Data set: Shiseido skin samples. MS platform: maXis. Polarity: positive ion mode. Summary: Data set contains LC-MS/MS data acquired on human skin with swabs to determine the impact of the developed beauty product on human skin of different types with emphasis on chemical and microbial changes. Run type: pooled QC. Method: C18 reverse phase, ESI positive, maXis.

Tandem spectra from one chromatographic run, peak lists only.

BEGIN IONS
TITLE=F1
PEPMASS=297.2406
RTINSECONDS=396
205.0079 75
220.9554 70
263.1381 100
266.9432 46
270.9225 66
288.9331 97
END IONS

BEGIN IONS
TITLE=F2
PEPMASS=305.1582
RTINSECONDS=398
107.0694 26
259.1244 10
274.0000 5
285.2803 21
305.1612 100
END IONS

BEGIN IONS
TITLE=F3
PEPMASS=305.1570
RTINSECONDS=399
223.7996 2
231.8709 4
233.9039 9
245.8638 2
268.9308 8
303.1315 3
303.1634 3
305.1545 100
END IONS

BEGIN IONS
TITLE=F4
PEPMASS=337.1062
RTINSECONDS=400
189.1077 24
218.8658 28
307.8806 37
314.8481 23
315.3744 23
319.2925 23
323.0001 23
329.8793 42
335.1456 25
337.1031 100
END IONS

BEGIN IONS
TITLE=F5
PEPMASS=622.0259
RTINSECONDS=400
246.8949 26
269.8633 17
270.9307 17
287.9438 23
341.2437 16
351.1438 18
459.4949 21
524.8245 20
603.0070 17
622.0328 100
END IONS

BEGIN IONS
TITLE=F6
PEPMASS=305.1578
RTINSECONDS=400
185.9950 4
222.9438 18
272.2357 4
276.9312 12
281.9164 12
303.1780 25
305.1555 100
END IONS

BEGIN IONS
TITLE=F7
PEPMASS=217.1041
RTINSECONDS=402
127.1500 6
157.0887 7
158.9614 5
167.9307 10
175.0691 6
175.9544 7
193.0378 9
217.1056 100
END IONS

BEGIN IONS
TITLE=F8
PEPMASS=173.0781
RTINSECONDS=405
86.3787 8
87.0488 41
173.0780 100
END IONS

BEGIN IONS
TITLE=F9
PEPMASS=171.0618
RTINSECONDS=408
170.0949 16
170.6466 4
171.0637 100
END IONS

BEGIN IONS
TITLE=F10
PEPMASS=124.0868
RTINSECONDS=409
75.3482 3
99.0283 3
124.0887 100
END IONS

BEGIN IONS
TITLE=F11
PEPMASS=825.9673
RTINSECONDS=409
246.9186 16
263.8983 48
270.7345 19
320.9176 20
569.9299 17
652.6985 16
681.6997 24
693.9489 21
701.7139 17
825.9626 100
END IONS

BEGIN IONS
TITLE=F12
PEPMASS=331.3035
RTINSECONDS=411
196.1171 65
231.0704 49
274.8849 100
280.9162 85
295.1892 91
313.2006 35
315.1633 73
329.1878 61
329.2510 94
329.2709 73
END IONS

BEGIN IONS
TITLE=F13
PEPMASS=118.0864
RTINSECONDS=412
116.0077 24
118.0865 100
END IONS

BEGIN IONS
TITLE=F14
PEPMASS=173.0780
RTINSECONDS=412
130.0783 22
156.9601 24
161.0835 28
169.9475 17
170.8175 5
173.0815 100
END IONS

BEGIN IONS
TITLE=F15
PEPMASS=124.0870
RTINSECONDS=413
123.0929 7
124.0410 21
124.0879 100
END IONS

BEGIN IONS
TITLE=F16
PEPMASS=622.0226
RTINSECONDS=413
101.0611 24
248.9895 19
402.3241 14
478.9785 14
480.9529 15
498.8064 19
517.8383 17
536.7419 15
603.4188 14
622.0280 100
END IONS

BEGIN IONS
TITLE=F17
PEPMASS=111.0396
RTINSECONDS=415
74.9755 80
79.0187 99
87.0005 100
88.0229 17
97.0297 83
END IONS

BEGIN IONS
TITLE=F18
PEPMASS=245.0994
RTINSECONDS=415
120.0272 11
124.0897 11
186.0582 11
199.1127 14
225.9898 10
233.9585 19
245.1008 100
END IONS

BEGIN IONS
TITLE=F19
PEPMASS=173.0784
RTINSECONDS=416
154.9655 22
154.9803 14
173.0779 100
END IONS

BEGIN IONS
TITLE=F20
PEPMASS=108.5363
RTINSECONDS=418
84.9470 83
90.9490 41
98.0133 100
END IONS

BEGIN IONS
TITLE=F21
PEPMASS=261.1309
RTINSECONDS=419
99.0976 10
221.9210 9
237.9300 2
257.9177 15
261.1302 100
END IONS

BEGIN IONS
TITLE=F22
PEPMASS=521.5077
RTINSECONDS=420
107.9680 38
250.9183 50
278.8621 39
349.9167 61
355.9075 49
460.7451 41
498.4912 56
507.4931 100
508.0016 47
519.0004 40
END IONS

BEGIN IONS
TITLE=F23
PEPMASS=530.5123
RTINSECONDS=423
218.9341 32
242.9229 26
271.9203 32
340.1194 36
352.0042 48
415.8427 48
498.9671 32
501.9657 34
507.5010 100
508.9823 34
END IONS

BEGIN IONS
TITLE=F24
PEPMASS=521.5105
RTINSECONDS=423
175.9869 23
342.9213 23
391.2334 22
434.8042 27
460.5151 14
464.8055 21
469.0475 24
498.4932 77
507.4952 100
516.4941 22
END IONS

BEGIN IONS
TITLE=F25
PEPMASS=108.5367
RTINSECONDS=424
95.9270 5
97.0092 27
98.5116 100
108.5360 21
END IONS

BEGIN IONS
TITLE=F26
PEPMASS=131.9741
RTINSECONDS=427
86.0939 100
101.0088 18
106.0185 44
109.0201 84
131.9732 60
END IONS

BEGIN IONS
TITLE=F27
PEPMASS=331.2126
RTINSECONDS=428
141.8171 8
203.1836 43
251.2700 44
290.9042 37
301.8709 19
311.2632 38
313.2934 25
329.1917 63
329.2320 21
331.2101 100
END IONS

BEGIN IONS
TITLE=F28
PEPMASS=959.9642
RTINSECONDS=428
560.7488 14
658.7075 21
684.8152 12
704.1954 10
743.1743 14
825.1583 14
835.5889 11
865.8738 9
957.9879 22
959.9751 100
END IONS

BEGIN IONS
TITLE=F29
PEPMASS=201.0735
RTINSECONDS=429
94.0595 3
112.9333 13
156.9803 18
201.0727 100
END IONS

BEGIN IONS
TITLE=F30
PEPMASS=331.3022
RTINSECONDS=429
139.0797 22
224.8909 33
227.9118 29
260.8918 18
265.0287 22
308.9015 28
329.1574 18
329.1947 38
329.2379 22
331.3058 100
END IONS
